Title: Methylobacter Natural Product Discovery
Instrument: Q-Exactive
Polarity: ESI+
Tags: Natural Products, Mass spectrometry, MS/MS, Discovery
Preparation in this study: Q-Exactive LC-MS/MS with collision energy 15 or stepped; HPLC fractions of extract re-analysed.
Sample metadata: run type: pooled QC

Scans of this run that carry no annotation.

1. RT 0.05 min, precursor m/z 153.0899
82.053	3
83.061	5
84.068	3
94.053	5
110.071	100
111.079	8
126.042	11
153.090	4

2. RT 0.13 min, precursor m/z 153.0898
82.053	2
83.061	4
94.053	5
110.071	100
111.079	6
126.043	12
153.090	4

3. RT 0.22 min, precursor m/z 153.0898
83.061	3
94.053	5
110.071	100
111.080	6
126.042	11
153.090	4

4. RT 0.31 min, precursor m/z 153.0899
83.061	2
94.053	6
110.071	100
111.080	6
126.043	11
153.090	4

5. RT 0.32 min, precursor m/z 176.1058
82.053	21
93.045	6
94.052	12
95.061	8
108.068	9
134.071	44
135.079	100
144.992	5
176.106	64

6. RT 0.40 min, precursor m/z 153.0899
83.061	4
94.053	6
110.071	100
111.080	6
126.043	12
153.090	4

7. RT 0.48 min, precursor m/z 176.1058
82.053	22
93.045	6
94.053	11
103.128	4
108.068	11
134.072	37
135.079	100
153.090	5
155.158	4
176.106	57

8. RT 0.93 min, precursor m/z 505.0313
131.139	4
185.082	6
198.982	5
253.213	4
284.978	9
300.991	50
302.989	100
312.982	5
441.526	4
505.031	29

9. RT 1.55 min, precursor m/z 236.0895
86.097	7
236.090	100

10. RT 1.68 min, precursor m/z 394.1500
135.942	4
176.107	18
204.102	62
238.218	5
394.151	100

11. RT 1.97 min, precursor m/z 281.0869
92.050	13
108.044	25
124.087	52
157.015	5
158.007	40
204.044	6
205.047	11
206.039	93
213.114	8
281.087	100

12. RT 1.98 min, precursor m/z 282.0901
108.045	12
109.048	12
124.087	28
125.091	26
158.007	21
159.011	23
206.039	48
207.043	46
214.117	8
282.090	100

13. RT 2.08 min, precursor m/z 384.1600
86.060	6
98.060	15
175.039	4
203.034	6
260.092	7
288.088	6
290.138	8
306.096	8
334.128	9
352.140	100

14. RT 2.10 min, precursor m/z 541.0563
92.050	6
108.045	18
116.028	4
156.012	100
271.032	75

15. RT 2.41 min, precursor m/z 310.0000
89.049	2
209.974	2
238.086	29
282.076	33
310.002	100

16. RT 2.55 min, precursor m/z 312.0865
89.060	5
121.065	7
125.931	3
125.992	3
179.145	3
183.102	22
220.102	3
280.057	4
298.071	86
312.086	100

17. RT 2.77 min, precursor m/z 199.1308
84.960	6
97.008	7
100.076	22
106.992	30
125.003	88
140.047	7
158.003	32
176.013	34
199.131	100

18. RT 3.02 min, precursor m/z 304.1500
132.101	5
177.802	6
188.171	5
213.116	9
230.082	75
241.108	5
258.113	39
286.144	5
304.154	100

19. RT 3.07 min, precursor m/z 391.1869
149.024	73
167.034	4
223.840	3
300.087	86
318.060	4
318.097	100
333.063	13
346.129	23
355.044	12

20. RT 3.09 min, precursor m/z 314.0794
92.050	5
93.053	5
108.045	14
109.048	11
156.077	29
157.081	26
158.007	22
159.011	19
246.107	14
314.080	100

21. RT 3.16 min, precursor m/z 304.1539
177.090	5
202.989	5
213.115	17
230.081	74
258.113	33
272.092	34
276.124	6
290.103	72
304.154	100

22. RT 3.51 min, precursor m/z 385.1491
96.949	6
97.122	6
119.040	7
198.103	100
200.119	79
204.044	44
214.098	51
326.905	7
385.144	69

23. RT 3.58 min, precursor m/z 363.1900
90.977	3
149.024	3
200.108	2
228.102	3
272.092	49
290.102	100
318.136	2

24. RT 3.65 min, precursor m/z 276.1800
84.081	26
191.086	32
205.101	16
206.128	14
216.094	72
231.118	100
257.216	12

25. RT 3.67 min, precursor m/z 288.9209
90.977	100
220.935	37
226.180	23
242.905	4

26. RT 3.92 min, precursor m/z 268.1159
85.024	7
87.044	59
101.060	75
172.097	58
186.113	100
268.116	28

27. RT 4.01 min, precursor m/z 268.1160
87.044	37
101.060	50
172.097	72
186.113	100
250.180	6
259.841	4
268.116	29

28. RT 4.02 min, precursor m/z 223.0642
149.024	10
176.981	10
199.996	10
223.063	100

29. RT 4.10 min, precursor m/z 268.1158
87.044	40
101.060	50
151.865	5
172.097	73
186.113	100
250.178	5
268.117	26

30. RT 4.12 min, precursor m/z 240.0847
86.060	3
87.044	59
158.081	30
172.097	100
180.064	4
240.085	20

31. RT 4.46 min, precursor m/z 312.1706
183.102	7
197.047	3
266.081	100
267.113	32
284.091	85

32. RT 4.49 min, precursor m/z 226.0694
84.960	49
91.054	4
102.970	10
116.002	3
143.997	22
158.082	100
161.970	3
162.008	76
180.018	5
194.131	3

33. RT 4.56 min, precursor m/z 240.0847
86.060	3
87.044	65
158.082	31
172.097	100
240.084	21

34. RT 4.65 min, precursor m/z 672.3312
268.097	100
286.107	42
314.138	41

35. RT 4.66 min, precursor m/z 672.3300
268.097	100
286.107	44
314.138	41

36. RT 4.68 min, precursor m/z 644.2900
268.097	100
286.107	45
314.138	35

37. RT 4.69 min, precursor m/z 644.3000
268.097	100
286.107	44
314.138	32

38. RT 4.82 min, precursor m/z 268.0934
87.044	21
101.060	25
172.097	38
184.112	3
186.113	53
208.094	2
212.108	15
268.095	100

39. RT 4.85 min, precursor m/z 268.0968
86.060	2
87.044	32
90.977	2
101.060	40
172.097	45
184.111	3
186.113	68
212.107	13
226.252	3
268.095	100

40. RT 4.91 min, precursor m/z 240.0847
86.060	4
87.044	65
158.082	31
172.097	100
180.063	3
240.085	19

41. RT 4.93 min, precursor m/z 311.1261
83.049	5
142.939	71
219.187	4
311.126	100

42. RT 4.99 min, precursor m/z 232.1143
86.060	4
87.044	100
101.060	5
130.087	4
158.082	8
172.097	52
204.102	15

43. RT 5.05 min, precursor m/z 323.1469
76.966	2
91.944	2
95.892	2
101.060	5
149.024	9
176.202	2
251.126	12
319.768	3
323.147	100

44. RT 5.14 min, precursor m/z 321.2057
76.053	4
161.995	3
184.889	21
275.199	14
303.232	3
321.205	100

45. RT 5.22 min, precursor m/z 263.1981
87.044	9
147.962	3
158.082	13
159.968	3
172.097	6
263.198	100

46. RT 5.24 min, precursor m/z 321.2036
94.924	3
98.961	2
109.102	3
169.936	3
177.979	3
184.890	19
261.891	3
275.200	12
303.231	13
321.204	100

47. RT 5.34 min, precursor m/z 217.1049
80.948	70
90.977	19
114.143	2
148.982	4
204.851	2
217.105	100

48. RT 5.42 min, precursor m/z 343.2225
80.948	10
90.977	2
105.034	10
121.957	2
163.076	13
237.956	2
240.231	2
308.267	2
343.223	100

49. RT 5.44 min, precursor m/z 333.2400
80.948	2
87.044	2
91.054	4
98.081	2
105.855	2
128.953	3
139.918	2
197.890	2
241.272	3
333.240	100

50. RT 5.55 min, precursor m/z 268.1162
87.044	43
90.977	7
101.060	52
158.965	2
172.097	65
186.113	100
194.079	3
208.095	5
268.118	27

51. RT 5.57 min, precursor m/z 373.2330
90.977	59
310.281	2
327.227	100
373.233	37

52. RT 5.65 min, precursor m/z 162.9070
90.977	90
105.034	100
135.003	39

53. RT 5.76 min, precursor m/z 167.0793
124.087	11
125.082	9
125.091	9
167.079	100

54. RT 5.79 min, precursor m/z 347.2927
87.045	5
175.207	6
347.293	100

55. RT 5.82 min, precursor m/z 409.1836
116.053	77
172.116	100
204.088	27
391.358	3

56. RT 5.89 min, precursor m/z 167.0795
82.888	3
99.896	3
124.087	20
125.082	17
125.090	18
150.066	4
167.080	100

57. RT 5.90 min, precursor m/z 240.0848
77.876	2
87.044	65
158.082	34
172.097	100
240.084	11

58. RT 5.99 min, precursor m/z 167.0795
76.895	2
124.087	17
125.083	22
125.090	23
140.059	2
167.080	100

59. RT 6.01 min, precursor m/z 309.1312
101.060	6
108.888	4
172.096	15
180.807	4
186.113	17
220.898	4
249.108	4
268.115	6
275.288	4
309.130	100

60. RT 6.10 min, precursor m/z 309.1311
87.044	3
137.856	3
172.097	11
186.112	17
268.116	10
309.130	100
